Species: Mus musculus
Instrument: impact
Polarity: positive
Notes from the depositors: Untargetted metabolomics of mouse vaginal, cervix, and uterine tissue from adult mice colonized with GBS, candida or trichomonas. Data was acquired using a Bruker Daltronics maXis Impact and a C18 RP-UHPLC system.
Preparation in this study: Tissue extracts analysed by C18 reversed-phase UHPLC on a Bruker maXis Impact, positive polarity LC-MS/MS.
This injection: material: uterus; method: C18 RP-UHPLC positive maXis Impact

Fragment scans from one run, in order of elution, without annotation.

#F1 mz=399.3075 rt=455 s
184.0714 ... 9
231.0785 ... 10
311.2913 ... 12
337.2068 ... 14
339.2162 ... 22
399.3071 ... 1000

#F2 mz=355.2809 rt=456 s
124.9994 ... 55
184.0711 ... 177
317.1903 ... 53
335.1863 ... 114
355.2811 ... 1000

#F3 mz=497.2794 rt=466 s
184.0731 ... 114
198.9704 ... 37
226.9513 ... 35
240.0222 ... 33
258.0341 ... 26
264.2671 ... 53
362.2600 ... 113
362.7566 ... 52
371.2642 ... 163
371.7643 ... 46
380.2654 ... 32
380.7721 ... 28
441.2158 ... 261
442.2174 ... 82
494.5660 ... 222
495.5335 ... 26
495.5715 ... 125
497.2787 ... 1000

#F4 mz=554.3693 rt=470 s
104.1065 ... 23
184.0736 ... 123
299.1924 ... 31
340.3211 ... 44
411.3474 ... 40
412.3479 ... 22
506.3563 ... 28
552.3984 ... 43
554.3717 ... 1000

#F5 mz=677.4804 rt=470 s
149.0210 ... 35
184.0732 ... 799
185.0746 ... 73
674.3943 ... 31
677.4816 ... 1000

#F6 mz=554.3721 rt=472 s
104.1057 ... 29
184.0713 ... 104
311.2999 ... 29
340.3188 ... 43
552.4053 ... 47
554.3705 ... 1000

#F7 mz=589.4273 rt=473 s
184.0718 ... 18
311.2915 ... 126
312.2941 ... 21
510.3425 ... 11
519.2578 ... 25
520.2620 ... 11
587.5450 ... 14
589.4273 ... 1000

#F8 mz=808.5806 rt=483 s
86.0978 ... 34
146.9811 ... 161
184.0721 ... 1000
185.0762 ... 48
341.3029 ... 20
603.5329 ... 44
623.5030 ... 29
625.5140 ... 89
626.5178 ... 36
627.5308 ... 48
747.4945 ... 30
749.5074 ... 118
750.5121 ... 50
806.5652 ... 58
808.5823 ... 185

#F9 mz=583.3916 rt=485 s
117.0921 ... 24
184.0728 ... 40
389.2513 ... 19
519.2572 ... 17
558.0131 ... 31
583.3944 ... 1000

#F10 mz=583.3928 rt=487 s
184.0735 ... 45
337.1988 ... 18
519.2576 ... 31
558.0076 ... 24
581.3024 ... 20
583.3932 ... 1000

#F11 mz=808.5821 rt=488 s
86.0979 ... 38
125.0010 ... 28
146.9810 ... 203
164.9915 ... 26
184.0718 ... 1000
185.0743 ... 51
341.3035 ... 21
603.5346 ... 56
623.5013 ... 34
625.5155 ... 100
626.5203 ... 42
627.5323 ... 51
747.4898 ... 25
749.5064 ... 119
750.5114 ... 56
806.5656 ... 69
808.5829 ... 224

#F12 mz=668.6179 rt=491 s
184.0743 ... 44
283.2606 ... 963
284.2646 ... 192
311.2425 ... 40
311.2934 ... 1000
312.2958 ... 193
313.2934 ... 29
668.6167 ... 533

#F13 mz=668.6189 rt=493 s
184.0702 ... 45
283.2615 ... 994
284.2647 ... 172
285.2701 ... 35
311.2925 ... 1000
312.2954 ... 196
313.2971 ... 30
525.4263 ... 26
526.4175 ... 38
668.6197 ... 394

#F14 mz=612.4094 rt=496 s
184.0699 ... 22
255.2294 ... 162
256.2365 ... 30
283.2628 ... 147
284.2617 ... 19
311.2891 ... 25
483.2227 ... 22
609.3959 ... 19
612.4114 ... 1000

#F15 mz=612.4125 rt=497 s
255.2300 ... 81
256.2343 ... 30
283.2628 ... 115
284.2664 ... 17
311.2903 ... 15
389.2506 ... 13
447.2947 ... 14
612.4148 ... 1000

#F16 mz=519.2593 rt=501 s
184.0722 ... 12
270.3179 ... 11
371.2591 ... 15
371.7617 ... 9
380.2651 ... 10
516.3469 ... 9
516.3961 ... 30
517.3900 ... 18
519.2592 ... 1000

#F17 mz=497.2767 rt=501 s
90.9778 ... 44
158.9639 ... 82
226.9498 ... 114
441.2151 ... 165
442.2209 ... 40
494.5642 ... 1000
495.5693 ... 453
497.2759 ... 558

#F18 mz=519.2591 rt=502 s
184.0712 ... 18
264.2715 ... 16
270.3143 ... 27
362.2558 ... 21
371.2649 ... 20
516.3909 ... 87
517.3041 ... 14
517.3955 ... 49
519.2578 ... 1000

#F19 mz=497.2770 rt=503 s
158.9630 ... 115
226.9501 ... 50
242.2788 ... 41
371.2637 ... 63
441.2090 ... 115
494.5648 ... 1000
495.5657 ... 457
497.2751 ... 426

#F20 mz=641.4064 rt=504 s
134.0585 ... 16
184.0726 ... 24
283.2587 ... 21
638.3841 ... 20
639.3889 ... 197
641.4056 ... 1000

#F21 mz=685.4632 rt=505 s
184.0718 ... 127
335.2174 ... 42
391.2433 ... 62
682.4160 ... 42
683.4423 ... 75
685.4617 ... 1000

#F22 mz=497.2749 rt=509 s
90.9780 ... 69
158.9631 ... 51
441.2157 ... 100
494.5639 ... 1000
495.5656 ... 520
497.2764 ... 402

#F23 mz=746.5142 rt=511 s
95.0861 ... 26
120.9618 ... 22
133.1022 ... 23
135.1137 ... 20
147.1169 ... 21
149.1294 ... 24
164.0052 ... 86
184.0714 ... 1000
185.0765 ... 61
203.1742 ... 23
269.2274 ... 25
279.2659 ... 41
339.2881 ... 28
361.2701 ... 221
362.2772 ... 28
364.2568 ... 28
385.2717 ... 46
387.2848 ... 74
390.2723 ... 46
463.2272 ... 36
602.5206 ... 85
603.5278 ... 113
604.5349 ... 47
605.4924 ... 35
605.5489 ... 211
606.5057 ... 21
606.5470 ... 105
609.5239 ... 22
703.4706 ... 122
704.4669 ... 54
743.4855 ... 111
743.9905 ... 58
744.4932 ... 31
746.5055 ... 141

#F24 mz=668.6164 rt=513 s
184.0729 ... 31
283.2609 ... 1000
284.2639 ... 187
285.2655 ... 31
311.2927 ... 978
312.2957 ... 228
313.3003 ... 22
665.4052 ... 34
666.3979 ... 40
668.6148 ... 437

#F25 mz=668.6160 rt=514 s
184.0722 ... 30
283.2601 ... 1000
284.2643 ... 206
285.2656 ... 41
311.2372 ... 34
311.2917 ... 927
312.2951 ... 227
313.2988 ... 23
327.2269 ... 22
665.4134 ... 54
666.4144 ... 38
668.6173 ... 483

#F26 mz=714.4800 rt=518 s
184.0709 ... 732
226.9453 ... 72
573.4424 ... 48
575.5011 ... 715
576.5064 ... 161
577.5182 ... 83
714.4789 ... 1000

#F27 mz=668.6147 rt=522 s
283.2605 ... 1000
284.2627 ... 175
285.2683 ... 32
311.2330 ... 23
311.2915 ... 914
312.2950 ... 216
665.4122 ... 37
666.4221 ... 33
668.6144 ... 517

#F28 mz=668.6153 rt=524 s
283.2605 ... 1000
284.2635 ... 182
311.2917 ... 901
312.2955 ... 206
665.4080 ... 34
668.6166 ... 440

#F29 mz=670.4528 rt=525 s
283.2612 ... 1000
284.2661 ... 194
285.2645 ... 24
311.2922 ... 992
312.2960 ... 199
668.5271 ... 23
668.6165 ... 474
670.4531 ... 939

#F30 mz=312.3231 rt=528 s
85.1001 ... 14
88.0767 ... 167
310.3073 ... 17
312.3228 ... 1000

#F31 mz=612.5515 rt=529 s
227.1974 ... 50
255.2285 ... 1000
256.2329 ... 230
283.2593 ... 878
284.2646 ... 178
285.2611 ... 41
311.2869 ... 74
610.7321 ... 360
610.9053 ... 46
612.5510 ... 378

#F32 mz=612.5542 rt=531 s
216.9198 ... 31
227.1957 ... 96
255.2279 ... 892
256.2310 ... 216
283.2594 ... 1000
284.2641 ... 234
311.2914 ... 65
610.3849 ... 48
610.7283 ... 260
612.5506 ... 344

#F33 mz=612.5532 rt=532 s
184.0721 ... 39
227.1981 ... 41
255.2292 ... 1000
256.2317 ... 182
283.2069 ... 60
283.2594 ... 982
284.2630 ... 185
311.2899 ... 78
610.7277 ... 220
612.5510 ... 425

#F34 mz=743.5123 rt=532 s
95.0838 ... 25
124.9986 ... 28
146.9817 ... 28
164.0043 ... 45
184.0710 ... 1000
185.0744 ... 35
200.9509 ... 29
265.2492 ... 43
279.2657 ... 20
463.2202 ... 21
601.5141 ... 215
602.5179 ... 39
603.5287 ... 48
604.5184 ... 20
605.4880 ... 41
605.5450 ... 103
606.5522 ... 43
703.4565 ... 79
704.4631 ... 24
740.5510 ... 24

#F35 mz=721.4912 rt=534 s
91.0566 ... 31
95.0872 ... 50
131.0839 ... 39
133.1015 ... 28
145.0937 ... 28
146.9820 ... 56
147.1158 ... 33
175.1340 ... 34
184.0714 ... 1000
185.0760 ... 51
266.2803 ... 75
269.2230 ... 71
279.2639 ... 63
330.2801 ... 30
361.2706 ... 394
362.2709 ... 124
364.2581 ... 152
542.4879 ... 101
577.5068 ... 73
583.5062 ... 113
584.5090 ... 40
585.5146 ... 34
666.4708 ... 91
667.4845 ... 28
686.4472 ... 35
686.9459 ... 32
719.4915 ... 76
719.5884 ... 29
721.4861 ... 545

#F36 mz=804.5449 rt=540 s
86.0977 ... 63
146.9801 ... 397
164.9904 ... 34
184.0708 ... 1000
185.0736 ... 46
313.2686 ... 31
489.2354 ... 32
599.4972 ... 87
600.5001 ... 38
603.5283 ... 25
621.4807 ... 431
622.4824 ... 204
623.4883 ... 46
625.5110 ... 71
745.4720 ... 365
746.4769 ... 182
747.4771 ... 56
749.5049 ... 65
750.5021 ... 24
804.5449 ... 536

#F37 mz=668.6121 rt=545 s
283.2588 ... 990
284.2626 ... 239
285.2689 ... 22
311.2903 ... 1000
312.2932 ... 190
665.1038 ... 23
668.6125 ... 435

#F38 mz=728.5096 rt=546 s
86.0955 ... 57
124.9965 ... 36
146.9800 ... 545
164.0054 ... 23
164.9905 ... 66
184.0702 ... 1000
185.0740 ... 22
203.1756 ... 24
211.2029 ... 35
233.1673 ... 22
337.2716 ... 41
339.2840 ... 66
361.2745 ... 58
362.2701 ... 44
447.2851 ... 21
523.4628 ... 192
524.4662 ... 106
542.4866 ... 38
544.4982 ... 132
545.4509 ... 230
546.4526 ... 107
546.5028 ... 24
585.5187 ... 61
586.5244 ... 34
666.4803 ... 72
667.4777 ... 39
668.4874 ... 144
669.4415 ... 266
670.4417 ... 103
725.4734 ... 29
725.5212 ... 32
725.5463 ... 42
725.8315 ... 36
726.1635 ... 33
726.5316 ... 32
728.5032 ... 790

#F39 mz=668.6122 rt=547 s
283.2590 ... 1000
284.2617 ... 198
311.2902 ... 910
312.2947 ... 216
668.6120 ... 460

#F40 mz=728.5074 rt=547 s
86.0972 ... 52
95.0852 ... 22
124.9998 ... 24
146.9799 ... 445
151.1448 ... 21
164.9921 ... 23
184.0704 ... 1000
185.0746 ... 50
211.2021 ... 22
337.2670 ... 30
339.2832 ... 56
361.2662 ... 30
362.2744 ... 34
523.4656 ... 154
524.4695 ... 75
542.4847 ... 54
543.4827 ... 21
544.4960 ... 77
545.4472 ... 212
546.4517 ... 87
585.5187 ... 50
586.5252 ... 26
666.4769 ... 40
668.4948 ... 114
669.4395 ... 195
670.4410 ... 74
670.4906 ... 30
726.5418 ... 27
728.4972 ... 843
